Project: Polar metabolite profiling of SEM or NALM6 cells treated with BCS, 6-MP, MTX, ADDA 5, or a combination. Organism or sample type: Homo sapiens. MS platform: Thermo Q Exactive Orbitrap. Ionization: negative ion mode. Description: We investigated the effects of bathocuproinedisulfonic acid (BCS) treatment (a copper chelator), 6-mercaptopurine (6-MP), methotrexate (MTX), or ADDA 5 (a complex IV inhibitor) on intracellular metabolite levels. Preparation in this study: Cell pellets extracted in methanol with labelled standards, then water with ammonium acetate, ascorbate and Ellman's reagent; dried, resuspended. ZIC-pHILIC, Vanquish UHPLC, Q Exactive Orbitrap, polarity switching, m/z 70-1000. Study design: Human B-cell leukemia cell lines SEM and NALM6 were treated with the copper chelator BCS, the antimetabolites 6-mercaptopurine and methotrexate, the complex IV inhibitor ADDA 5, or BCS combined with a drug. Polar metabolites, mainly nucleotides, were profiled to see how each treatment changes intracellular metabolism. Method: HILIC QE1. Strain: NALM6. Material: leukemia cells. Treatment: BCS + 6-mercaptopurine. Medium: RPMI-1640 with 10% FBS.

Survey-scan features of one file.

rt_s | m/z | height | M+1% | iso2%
391 | 393.082 | 6.8e5 | - | -
391 | 413.067 | 6.7e5 | - | -
391 | 503.098 | 6.7e5 | - | -
391 | 595.097 | 6.6e5 | - | -
391 | 263.078 | 6.6e5 | - | -
391 | 242.177 | 6.5e5 | - | -
391 | 217.036 | 6.5e5 | - | -
391 | 349.059 | 6.4e5 | - | -
391 | 352.058 | 6.4e5 | - | -
391 | 423.096 | 6.4e5 | - | -
391 | 492.082 | 6.3e5 | - | -
391 | 192.030 | 6.3e5 | - | -
391 | 264.073 | 6.3e5 | - | -
391 | 421.080 | 6.3e5 | - | -
391 | 377.054 | 6.2e5 | - | -
391 | 340.078 | 6.2e5 | - | -
391 | 284.042 | 6.1e5 | - | -
391 | 89.008 | 6.0e5 | - | -
391 | 275.997 | 6.0e5 | - | -
391 | 265.057 | 5.8e5 | - | -
391 | 303.036 | 5.8e5 | - | -
391 | 379.069 | 5.8e5 | - | -
391 | 414.078 | 5.5e5 | - | -
391 | 143.035 | 5.5e5 | - | -
391 | 262.057 | 5.5e5 | - | -
391 | 263.023 | 5.4e5 | - | -
391 | 328.014 | 5.4e5 | - | -
391 | 405.084 | 5.4e5 | - | -
391 | 311.089 | 5.1e5 | - | -
391 | 419.084 | 5.1e5 | - | -
391 | 375.086 | 5.0e5 | - | -
391 | 355.052 | 5.0e5 | - | -
391 | 350.993 | 4.9e5 | - | -
391 | 261.981 | 4.8e5 | - | -
391 | 405.049 | 4.8e5 | - | -
391 | 248.046 | 4.7e5 | - | -
391 | 160.992 | 4.7e5 | - | -
391 | 413.084 | 4.6e5 | - | -
393 | 136.033 | 2.3e6 | - | -
394 | 255.233 | 5.3e6 | 15 | -
394 | 283.265 | 2.2e6 | 19 | -
394 | 227.202 | 5.4e5 | - | -
398 | 245.044 | 6.2e6 | 8 | -
398 | 141.019 | 5.0e6 | - | -
398 | 308.067 | 4.8e6 | - | -
398 | 320.998 | 4.0e6 | - | -
398 | 364.991 | 1.9e6 | - | -
398 | 250.065 | 1.8e6 | - | -
398 | 664.120 | 1.5e6 | 31 | 5
398 | 338.078 | 8.8e5 | - | -
398 | 234.062 | 8.1e5 | - | -
398 | 331.555 | 7.2e5 | - | -
398 | 349.014 | 6.3e5 | 25 | -
398 | 467.086 | 5.7e5 | - | -
398 | 319.079 | 5.7e5 | - | -
398 | 264.073 | 5.5e5 | - | -
398 | 436.079 | 5.2e5 | - | -
398 | 413.084 | 4.7e5 | - | -
399 | 339.074 | 3.7e6 | 13 | 1
399 | 117.019 | 3.1e6 | - | -
399 | 259.985 | 2.6e6 | - | -
399 | 431.077 | 2.4e6 | 29 | -
399 | 167.045 | 1.9e6 | - | -
399 | 316.991 | 1.7e6 | 10 | -
399 | 437.075 | 1.5e6 | - | -
399 | 465.070 | 1.0e6 | - | -
399 | 230.067 | 1.0e6 | - | -
399 | 428.095 | 9.8e5 | - | -
399 | 355.052 | 9.6e5 | - | -
399 | 246.062 | 9.4e5 | - | -
399 | 258.023 | 8.8e5 | - | -
399 | 329.073 | 8.4e5 | - | -
399 | 318.083 | 7.8e5 | - | -
399 | 350.976 | 7.8e5 | - | -
399 | 381.049 | 7.1e5 | - | -
399 | 275.980 | 5.8e5 | - | -
399 | 293.176 | 5.5e5 | 28 | -
399 | 606.975 | 5.2e5 | - | -
399 | 74.025 | 5.1e5 | - | -
399 | 343.034 | 5.1e5 | - | -
399 | 353.009 | 5.0e5 | - | -
399 | 134.047 | 4.9e5 | - | -
399 | 260.993 | 4.8e5 | - | -
404 | 327.057 | 6.7e6 | 8 | -
404 | 75.009 | 6.2e6 | - | -
404 | 336.063 | 5.3e6 | - | -
404 | 101.025 | 5.2e6 | - | -
404 | 349.039 | 4.3e6 | 12 | -
404 | 263.058 | 4.2e6 | - | -
404 | 341.019 | 4.0e6 | - | -
404 | 321.044 | 3.7e6 | 17 | -
404 | 89.025 | 3.7e6 | - | -
404 | 363.038 | 3.0e6 | 15 | -
404 | 291.084 | 2.8e6 | 6 | -
404 | 174.041 | 2.8e6 | - | -
404 | 154.999 | 2.8e6 | - | -
404 | 313.024 | 2.4e6 | 9 | -
404 | 355.052 | 2.2e6 | 8 | -
404 | 382.966 | 2.1e6 | - | -
404 | 369.013 | 1.9e6 | 19 | -
